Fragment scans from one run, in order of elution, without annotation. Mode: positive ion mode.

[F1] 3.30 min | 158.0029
BEGIN PEAKS
55.935|29
60.987|2
63.003|2
70.958|2
72.938|4
73.945|3
74.938|4
76.933|2
78.997|18
88.969|5
89.940|3
90.948|7
97.008|27
106.992|100
107.951|6
114.972|4
115.964|10
116.005|2
117.935|3
117.960|8
125.002|90
125.961|3
128.951|41
130.008|2
135.945|19
146.961|10
153.956|6
158.002|2
END PEAKS

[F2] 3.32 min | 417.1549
BEGIN PEAKS
65.076|9
98.096|3
103.054|1
107.049|3
117.070|2
131.049|7
138.011|1
145.065|3
152.044|1
163.075|5
167.070|100
168.073|3
173.059|28
181.049|55
182.052|2
182.153|2
191.070|19
205.085|5
233.080|6
235.094|2
319.933|1
397.338|1
417.155|19
END PEAKS

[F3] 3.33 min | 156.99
BEGIN PEAKS
53.940|3
60.987|2
61.011|3
63.003|1
72.938|2
74.938|14
78.997|16
88.953|1
92.948|4
97.008|29
106.992|94
110.072|2
113.964|2
114.966|2
115.964|48
116.005|2
125.003|100
126.955|5
130.008|2
133.950|3
133.974|7
144.966|1
148.018|1
END PEAKS

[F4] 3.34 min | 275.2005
BEGIN PEAKS
55.055|30
67.055|29
69.070|22
79.055|26
81.070|47
83.086|14
91.055|45
93.070|40
95.086|33
105.070|70
106.073|13
107.086|34
109.065|12
109.101|15
117.070|13
119.086|67
120.089|13
121.101|21
131.085|23
133.101|100
134.105|18
145.101|28
147.117|53
148.120|13
159.117|22
161.133|13
163.111|16
275.200|52
END PEAKS

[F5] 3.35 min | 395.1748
BEGIN PEAKS
57.071|2
85.065|1
96.081|2
98.097|100
99.100|4
182.153|17
214.029|1
294.090|3
311.117|51
312.119|5
395.169|2
END PEAKS

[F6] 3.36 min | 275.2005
BEGIN PEAKS
55.055|19
67.055|26
69.071|25
79.055|20
81.070|41
83.086|14
91.055|41
93.070|33
95.086|31
105.070|71
107.086|34
109.101|16
117.070|11
119.086|63
121.101|22
131.086|26
133.101|100
135.080|11
135.117|14
145.101|26
147.117|52
149.096|16
159.117|24
161.133|15
163.112|16
173.132|13
239.179|11
275.200|71
END PEAKS

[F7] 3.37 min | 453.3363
BEGIN PEAKS
81.070|15
93.070|12
95.086|30
99.081|22
105.070|19
107.086|31
109.101|19
114.091|25
119.085|37
121.101|25
131.086|20
133.101|30
135.117|17
145.101|48
147.116|43
159.116|43
161.132|21
171.117|12
173.133|22
175.148|17
177.163|20
187.148|48
189.163|100
199.148|17
201.164|79
203.179|14
205.158|21
213.164|13
END PEAKS

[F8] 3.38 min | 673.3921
BEGIN PEAKS
79.021|4
85.079|4
86.054|4
88.957|4
114.092|5
185.042|53
217.046|5
439.190|4
466.970|4
511.339|88
512.343|15
673.393|100
END PEAKS

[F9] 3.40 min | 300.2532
BEGIN PEAKS
62.019|6
64.960|9
64.964|24
197.890|4
208.882|4
218.869|5
286.047|100
END PEAKS

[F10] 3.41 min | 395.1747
BEGIN PEAKS
57.070|3
65.055|5
96.081|2
98.097|100
99.100|4
182.154|16
214.029|1
293.106|2
294.091|3
311.117|53
312.120|5
395.172|1
END PEAKS

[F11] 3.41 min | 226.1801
BEGIN PEAKS
55.055|23
57.070|18
67.055|21
69.070|31
71.086|11
81.070|60
83.086|64
93.070|20
95.086|49
97.065|15
97.101|49
100.076|18
107.086|39
109.101|12
110.097|11
111.080|15
114.091|15
121.101|34
124.112|17
125.096|11
135.117|11
138.127|12
163.148|55
173.132|13
180.174|100
181.159|15
181.178|10
226.180|29
END PEAKS

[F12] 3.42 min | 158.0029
BEGIN PEAKS
55.935|27
63.003|2
70.958|2
72.938|4
73.945|3
74.938|4
76.933|2
78.997|20
88.969|5
89.940|2
90.948|6
97.008|26
106.992|100
107.951|5
114.972|4
115.964|10
116.005|2
117.935|3
117.960|7
125.002|86
125.961|2
128.951|37
130.008|2
133.974|2
135.945|18
146.961|8
153.956|5
158.003|2
END PEAKS

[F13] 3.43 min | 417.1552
BEGIN PEAKS
69.983|3
98.097|5
101.991|3
114.092|13
131.049|5
163.075|3
167.070|100
173.059|22
181.049|49
191.070|21
205.087|5
223.914|3
307.135|5
325.143|4
351.189|4
417.157|31
END PEAKS

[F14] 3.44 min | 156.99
BEGIN PEAKS
53.940|3
60.987|1
61.011|2
63.003|2
72.938|2
74.938|12
78.997|18
92.948|4
97.008|29
106.992|98
110.072|2
113.964|2
114.966|2
115.964|44
116.005|3
125.002|100
126.955|5
130.008|2
133.950|2
133.974|7
144.966|1
148.018|2
END PEAKS

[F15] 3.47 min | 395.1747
BEGIN PEAKS
57.070|1
64.027|2
64.031|10
81.070|1
96.081|4
98.097|100
99.100|3
114.091|1
182.154|16
294.090|1
311.117|48
312.120|5
395.178|1
END PEAKS

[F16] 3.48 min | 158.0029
BEGIN PEAKS
55.935|27
63.003|2
64.082|2
70.958|2
72.938|4
73.945|3
74.938|5
76.933|3
78.997|19
88.969|5
89.940|3
90.948|7
97.008|26
106.992|100
107.951|7
113.964|2
114.972|4
115.964|11
116.005|2
117.935|3
117.960|8
125.003|85
125.961|2
128.951|34
135.945|18
146.961|8
153.956|5
158.003|2
END PEAKS

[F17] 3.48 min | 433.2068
BEGIN PEAKS
55.055|6
64.047|3
73.029|2
83.050|10
83.086|2
85.065|1
89.024|2
89.060|1
101.060|3
111.044|22
113.060|3
127.075|6
129.055|3
137.060|1
155.070|100
156.073|5
173.081|19
174.084|1
199.097|2
217.107|9
END PEAKS

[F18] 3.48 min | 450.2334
BEGIN PEAKS
55.055|3
81.070|1
83.050|5
83.086|3
89.060|1
111.044|11
129.055|1
155.070|100
156.073|5
173.081|26
199.095|1
217.107|18
261.133|3
389.179|4
433.206|5
END PEAKS

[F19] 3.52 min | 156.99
BEGIN PEAKS
53.940|3
60.987|1
61.011|3
63.003|1
72.938|2
73.938|1
74.938|15
78.997|16
92.948|4
97.008|30
106.992|94
110.071|2
113.964|2
114.965|1
115.964|48
116.005|2
125.002|100
126.955|5
130.008|2
133.950|3
133.974|8
144.965|1
148.018|1
END PEAKS

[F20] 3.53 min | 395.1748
BEGIN PEAKS
57.071|2
81.070|1
85.065|1
96.081|2
98.097|100
99.100|4
182.154|13
214.029|1
311.079|2
311.116|47
312.120|4
395.173|3
END PEAKS

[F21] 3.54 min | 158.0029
BEGIN PEAKS
55.935|28
60.987|2
63.003|2
70.958|2
72.938|4
73.945|2
74.938|5
76.933|2
78.997|20
88.969|5
89.940|2
90.948|7
97.008|26
106.992|100
107.951|6
114.972|5
115.964|12
117.935|4
117.960|9
125.002|85
125.961|3
128.951|36
130.008|2
133.974|2
135.945|19
146.961|9
153.956|5
158.003|2
END PEAKS

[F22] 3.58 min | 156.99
BEGIN PEAKS
53.940|3
60.987|2
61.011|2
63.003|2
72.938|3
73.938|1
74.938|16
78.997|17
92.948|4
97.008|30
106.992|97
110.071|2
113.964|2
114.965|2
115.964|53
116.005|2
125.002|100
126.955|4
130.008|2
133.950|3
133.974|9
144.966|1
148.018|2
END PEAKS

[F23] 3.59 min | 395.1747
BEGIN PEAKS
57.071|3
69.070|1
85.065|1
96.081|1
98.097|100
99.100|2
182.154|16
294.090|1
311.116|47
312.120|6
329.196|1
395.173|4
END PEAKS

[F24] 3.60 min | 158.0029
BEGIN PEAKS
55.935|25
60.987|2
63.003|2
70.958|2
72.938|4
73.945|3
74.938|4
76.933|4
78.997|21
88.969|5
89.940|2
90.948|6
97.008|25
106.992|100
107.951|5
114.972|4
115.964|12
116.005|2
117.935|3
117.959|9
125.002|87
125.961|2
128.951|36
133.974|2
135.945|18
146.961|8
153.956|4
158.003|2
END PEAKS

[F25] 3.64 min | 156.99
BEGIN PEAKS
53.940|3
60.987|1
61.011|2
63.003|2
72.938|2
74.938|16
78.997|17
92.948|5
97.008|30
106.992|98
110.071|2
113.964|2
114.966|2
115.964|51
116.005|2
125.002|100
126.955|5
130.008|2
133.950|2
133.974|8
144.966|1
148.018|2
END PEAKS

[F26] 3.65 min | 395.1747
BEGIN PEAKS
57.070|1
85.065|1
96.081|2
98.097|100
99.100|2
182.153|13
183.158|2
311.117|51
312.120|5
395.173|2
END PEAKS

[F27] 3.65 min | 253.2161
BEGIN PEAKS
55.055|48
57.071|17
64.977|11
67.055|42
69.070|100
79.055|19
81.070|86
83.086|74
85.065|11
91.055|12
93.070|33
95.086|88
97.065|16
97.101|60
105.070|11
107.086|30
109.101|50
111.080|17
111.117|13
119.085|21
121.101|54
123.117|20
133.101|32
135.117|47
147.117|26
161.132|20
175.148|12
217.195|16
END PEAKS

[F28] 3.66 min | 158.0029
BEGIN PEAKS
55.935|25
60.987|2
63.003|2
70.958|2
72.938|4
73.945|3
74.938|5
76.933|2
78.997|20
88.969|5
89.940|2
90.948|6
97.008|27
106.992|100
107.951|5
114.972|4
115.964|11
117.935|3
117.960|9
125.002|85
125.961|3
128.951|35
130.008|1
133.975|2
135.945|17
146.961|8
153.956|5
158.003|2
END PEAKS

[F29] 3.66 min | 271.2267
BEGIN PEAKS
55.055|33
57.070|24
67.055|31
69.070|100
79.055|18
81.070|59
83.086|65
91.055|9
93.070|24
95.086|58
97.065|16
97.101|74
105.070|6
107.086|19
109.101|29
111.080|6
111.117|20
119.085|15
121.101|36
123.117|7
133.101|37
135.117|28
137.096|6
137.132|8
147.117|29
161.132|21
165.127|7
217.195|19
END PEAKS

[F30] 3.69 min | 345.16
BEGIN PEAKS
116.985|22
131.000|13
157.016|28
158.995|47
159.032|29
161.011|17
170.995|21
171.031|14
173.011|51
174.990|38
175.026|19
177.006|28
185.011|46
187.026|39
189.006|83
191.021|19
199.026|15
201.042|14
203.021|47
213.042|13
215.057|100
271.083|25
297.098|24
298.106|16
306.122|18
308.138|40
326.149|21
341.125|34
END PEAKS

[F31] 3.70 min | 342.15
BEGIN PEAKS
55.935|15
71.930|6
72.938|14
84.960|10
90.948|13
95.086|6
128.963|9
129.971|7
131.987|6
143.987|3
146.974|5
151.976|8
162.973|10
180.984|8
189.005|6
215.057|9
237.057|3
238.064|6
253.068|5
259.062|9
283.083|14
303.102|16
305.118|40
306.138|13
307.135|100
323.130|7
324.149|9
325.146|44
END PEAKS

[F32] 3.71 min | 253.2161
BEGIN PEAKS
55.055|49
57.071|19
64.978|17
67.055|43
69.071|100
79.055|16
81.070|85
83.086|78
91.055|14
93.070|34
95.086|85
97.065|16
97.102|65
105.070|15
107.086|25
109.102|45
111.081|19
111.117|21
119.086|25
121.101|43
123.117|19
125.096|12
133.101|38
135.117|52
147.117|31
151.111|11
161.132|19
217.195|21
END PEAKS

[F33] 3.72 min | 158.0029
BEGIN PEAKS
55.935|24
60.987|2
63.003|2
70.958|2
72.938|4
73.945|2
74.938|5
76.934|2
78.997|20
88.969|4
89.940|3
90.948|5
97.008|23
106.992|100
107.951|5
114.972|4
115.964|13
117.935|4
117.960|9
125.003|80
125.961|2
128.951|32
130.008|2
133.975|2
135.945|16
146.961|7
153.956|4
158.003|2
END PEAKS

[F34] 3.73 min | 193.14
BEGIN PEAKS
72.045|4
91.054|1
100.076|8
109.065|2
119.049|100
120.053|17
193.142|12
END PEAKS

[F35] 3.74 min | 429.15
BEGIN PEAKS
70.917|1
79.055|2
95.086|1
121.101|2
122.060|3
124.076|10
168.081|100
169.084|9
193.922|1
206.096|38
207.099|6
220.112|8
END PEAKS

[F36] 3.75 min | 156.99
BEGIN PEAKS
53.940|3
60.987|1
61.011|2
63.003|1
72.938|2
74.938|16
78.997|16
92.948|6
97.008|30
106.992|90
110.072|2
113.964|2
114.966|1
115.964|56
116.005|2
125.003|100
126.955|4
130.008|2
133.950|2
133.975|9
148.018|2
END PEAKS

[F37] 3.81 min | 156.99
BEGIN PEAKS
53.940|3
60.987|1
61.011|2
63.003|2
72.938|2
74.938|15
78.997|16
92.948|5
97.008|30
103.024|1
106.992|92
110.071|2
113.964|2
114.965|2
115.964|52
116.005|1
125.002|100
126.955|4
130.008|2
133.035|2
133.950|2
133.974|9
134.987|1
144.965|1
148.018|2
END PEAKS

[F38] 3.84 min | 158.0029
BEGIN PEAKS
55.935|24
60.987|2
63.003|2
70.958|2
72.938|4
73.945|2
74.938|6
76.933|3
78.997|20
88.969|4
89.940|2
90.948|5
97.008|25
106.992|100
107.951|5
114.972|3
115.964|14
117.935|3
117.960|10
125.002|86
125.961|2
128.951|30
130.008|2
133.975|2
135.945|15
146.961|8
153.956|4
158.003|2
END PEAKS

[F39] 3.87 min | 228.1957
BEGIN PEAKS
55.055|16
67.055|34
69.070|21
79.055|4
81.070|40
83.086|37
85.065|4
91.054|3
93.070|11
95.086|100
96.089|4
97.065|4
97.101|21
105.070|4
107.086|7
109.101|64
111.081|4
119.086|11
121.101|4
123.117|9
133.101|14
137.096|3
142.950|4
147.117|4
151.148|3
175.148|26
210.185|4
212.065|14
END PEAKS

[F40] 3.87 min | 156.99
BEGIN PEAKS
53.940|3
57.071|2
60.987|1
61.011|2
63.003|1
72.938|2
74.938|18
78.997|18
92.948|5
97.008|31
102.092|7
106.992|94
110.071|2
113.964|2
114.965|2
115.964|60
116.005|2
125.002|100
126.955|4
130.008|2
133.950|2
133.974|10
148.018|1
END PEAKS

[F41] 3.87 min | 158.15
BEGIN PEAKS
55.935|25
57.070|5
60.987|2
63.003|2
70.958|2
72.938|5
73.945|2
76.933|3
78.997|18
88.969|5
89.940|2
90.948|6
97.008|26
102.092|16
106.992|100
107.951|5
113.964|1
114.972|4
117.935|4
117.960|11
125.003|84
125.961|2
128.951|36
130.008|2
135.945|16
146.961|7
153.956|5
158.154|39
END PEAKS

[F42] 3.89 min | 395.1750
BEGIN PEAKS
57.070|1
64.038|10
64.042|5
81.070|1
85.065|1
96.081|2
98.097|100
99.100|2
182.154|17
293.104|1
294.091|2
311.117|48
312.117|4
END PEAKS

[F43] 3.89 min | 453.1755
BEGIN PEAKS
55.055|9
63.988|6
69.070|2
73.029|2
83.050|19
83.086|2
111.044|22
113.060|3
127.075|9
129.054|2
133.028|2
137.060|2
149.023|32
155.070|98
156.073|5
175.039|2
177.054|3
189.164|2
193.049|100
194.053|8
237.075|33
238.079|3
255.086|16
281.101|25
282.105|2
365.122|3
409.147|4
453.174|3
END PEAKS

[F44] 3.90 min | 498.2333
BEGIN PEAKS
63.962|100
155.070|12
168.199|5
193.048|19
195.017|6
281.099|7
294.270|5
331.042|5
334.097|5
346.358|6
END PEAKS

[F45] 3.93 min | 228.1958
BEGIN PEAKS
55.055|21
57.071|6
65.962|7
67.055|31
69.070|24
81.070|49
83.086|45
85.065|6
93.070|9
95.086|100
96.089|3
97.065|4
97.102|24
105.070|3
107.086|8
109.101|64
111.081|4
119.086|10
123.117|9
133.101|16
137.096|4
142.950|10
147.117|7
151.148|4
175.148|20
193.158|3
210.185|3
212.066|4
END PEAKS

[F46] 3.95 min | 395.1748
BEGIN PEAKS
57.070|2
85.065|2
96.080|1
98.097|100
99.100|3
182.154|12
294.089|2
311.117|47
312.118|1
395.174|2
END PEAKS

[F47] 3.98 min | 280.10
BEGIN PEAKS
57.070|3
149.023|23
150.027|2
201.046|33
202.050|5
219.057|84
220.060|18
234.951|6
257.967|1
280.096|100
END PEAKS

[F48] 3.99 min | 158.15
BEGIN PEAKS
55.935|24
57.070|2
63.003|2
70.958|2
72.938|4
73.945|2
76.933|4
78.997|19
88.969|4
89.940|2
90.948|6
95.049|3
97.008|24
102.092|8
106.992|100
107.951|5
114.972|4
117.935|3
117.960|12
125.002|84
125.961|3
128.951|33
130.008|2
135.945|17
135.969|2
146.961|8
153.956|5
158.154|19
END PEAKS

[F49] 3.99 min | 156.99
BEGIN PEAKS
53.940|3
57.070|2
60.987|2
61.011|1
63.003|1
72.938|2
74.938|18
78.997|19
92.948|6
95.049|3
97.008|30
102.091|5
105.045|1
106.992|96
110.071|2
113.964|2
114.966|2
115.964|60
116.005|1
125.002|100
126.955|4
130.008|2
133.950|2
133.974|11
141.000|1
148.018|2
END PEAKS

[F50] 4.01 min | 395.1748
BEGIN PEAKS
57.070|4
81.070|1
85.065|1
96.081|4
98.097|100
99.100|2
107.085|1
182.154|18
214.027|1
294.092|1
311.116|51
312.119|5
331.097|1
395.171|1
END PEAKS

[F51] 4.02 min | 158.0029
BEGIN PEAKS
55.935|23
57.070|2
63.003|2
72.938|4
74.938|5
76.933|3
78.997|20
88.969|4
89.940|2
90.948|5
95.049|2
97.008|24
102.092|7
106.992|100
107.951|5
114.972|3
115.964|15
117.935|3
117.960|10
125.002|81
125.961|2
128.951|30
130.008|2
133.974|2
135.945|14
146.961|7
153.956|3
158.002|2
END PEAKS

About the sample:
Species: Euphorbiaceae
Instrument: Q-Exactive Plus
Preparation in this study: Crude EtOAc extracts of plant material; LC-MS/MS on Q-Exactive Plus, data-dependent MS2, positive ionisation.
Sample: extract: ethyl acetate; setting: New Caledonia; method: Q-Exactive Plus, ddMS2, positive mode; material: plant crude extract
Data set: New Caledonian Euphorbiaceae part2
